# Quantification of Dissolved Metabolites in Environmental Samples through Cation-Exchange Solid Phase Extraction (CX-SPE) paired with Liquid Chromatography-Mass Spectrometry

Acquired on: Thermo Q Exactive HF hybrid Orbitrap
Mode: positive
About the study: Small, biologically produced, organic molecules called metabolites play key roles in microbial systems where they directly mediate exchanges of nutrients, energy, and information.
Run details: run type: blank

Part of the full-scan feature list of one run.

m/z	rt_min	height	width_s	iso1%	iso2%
293.196	1.55	8.5e4	9	-	-
288.290	1.55	6.0e4	116	-	-
304.176	1.55	4.8e4	18	-	-
247.166	1.55	2.2e4	10	-	-
314.233	1.55	2.0e4	10	-	-
202.180	1.56	3.3e4	11	-	-
137.082	1.56	2.3e4	19	-	-
279.180	1.58	2.8e4	8	-	-
149.133	1.58	2.7e4	6	-	-
279.159	1.58	2.1e4	66	-	-
95.086	1.59	9.3e4	28	-	-
253.122	1.59	9.1e4	12	-	-
209.154	1.59	6.5e4	24	-	-
271.202	1.59	5.3e4	8	-	-
119.086	1.59	4.8e4	24	-	-
310.222	1.59	4.5e4	13	-	-
218.138	1.59	4.2e4	8	-	-
177.127	1.59	3.7e4	12	-	-
258.206	1.59	3.7e4	9	-	-
241.144	1.59	3.6e4	11	-	-
135.117	1.59	3.4e4	10	-	-
199.170	1.59	3.2e4	11	-	-
324.238	1.59	2.8e4	9	-	-
191.143	1.59	2.3e4	6	-	-
145.101	1.59	2.3e4	6	-	-
318.191	1.59	2.2e4	11	-	-
296.207	1.59	2.2e4	8	-	-
299.197	1.59	2.1e4	5	-	-
237.149	1.59	1.9e4	5	-	-
172.170	1.61	9.2e4	10	-	-
213.148	1.61	8.7e4	10	-	-
216.159	1.61	8.3e4	9	-	-
235.154	1.61	7.6e4	9	-	-
230.175	1.61	6.3e4	10	-	-
227.128	1.61	5.4e4	15	-	-
257.186	1.61	5.2e4	9	-	-
191.164	1.61	4.8e4	9	-	-
226.123	1.61	4.5e4	19	-	-
280.176	1.61	4.3e4	18	-	-
163.112	1.61	4.1e4	12	-	-
229.144	1.61	3.6e4	16	-	-
272.186	1.61	3.3e4	15	-	-
193.159	1.61	3.3e4	24	-	-
144.081	1.61	2.5e4	6	-	-
316.212	1.61	2.1e4	9	-	-
512.504	1.61	1.9e4	6	-	-
202.144	1.63	7.5e4	9	-	-
280.212	1.63	4.3e4	8	-	-
153.127	1.63	2.8e4	8	-	-
121.101	1.64	6.0e4	12	-	-
139.112	1.64	5.0e4	10	-	-
225.148	1.64	4.9e4	12	-	-
105.070	1.64	4.9e4	17	-	-
274.201	1.64	3.6e4	15	-	-
81.070	1.64	3.1e4	25	-	-
157.122	1.64	3.1e4	9	-	-
204.123	1.64	2.7e4	5	-	-
192.138	1.66	9.1e4	11	-	-
185.118	1.66	7.8e4	9	-	-
95.050	1.66	6.3e4	10	-	-
239.128	1.66	5.6e4	13	-	-
286.249	1.66	5.2e4	23	-	-
109.065	1.66	5.0e4	10	-	-
224.186	1.66	5.0e4	7	-	-
107.086	1.66	5.0e4	15	-	-
149.096	1.66	4.8e4	9	-	-
125.096	1.66	4.1e4	15	-	-
258.170	1.66	3.6e4	12	-	-
192.102	1.66	3.6e4	12	-	-
177.091	1.66	3.4e4	9	-	-
263.149	1.66	3.3e4	6	-	-
195.102	1.66	3.2e4	8	-	-
249.170	1.66	2.9e4	6	-	-
230.118	1.66	2.4e4	6	-	-
99.044	1.66	2.4e4	5	-	-
284.186	1.66	2.3e4	6	-	-
326.254	1.67	7.8e4	9	-	-
342.212	1.67	7.1e4	9	-	-
262.165	1.67	5.6e4	11	-	-
159.081	1.67	5.5e4	8	-	-
115.076	1.67	5.1e4	12	-	-
211.097	1.67	4.9e4	9	-	-
183.138	1.67	4.9e4	12	-	-
155.070	1.67	4.7e4	8	-	-
135.081	1.67	4.4e4	9	-	-
244.154	1.67	4.3e4	12	-	-
302.115	1.67	4.1e4	7	-	-
111.044	1.67	4.0e4	8	-	-
131.086	1.67	3.9e4	12	-	-
199.097	1.67	3.8e4	9	-	-
93.070	1.67	3.8e4	19	-	-
386.239	1.67	3.7e4	7	-	-
213.112	1.67	3.6e4	5	-	-
271.165	1.67	3.6e4	6	-	-
193.122	1.67	3.5e4	12	-	-
123.117	1.67	3.4e4	20	-	-
197.154	1.67	3.2e4	10	-	-
164.143	1.67	3.2e4	10	-	-
191.107	1.67	3.1e4	8	-	-
266.196	1.67	3.0e4	4	-	-
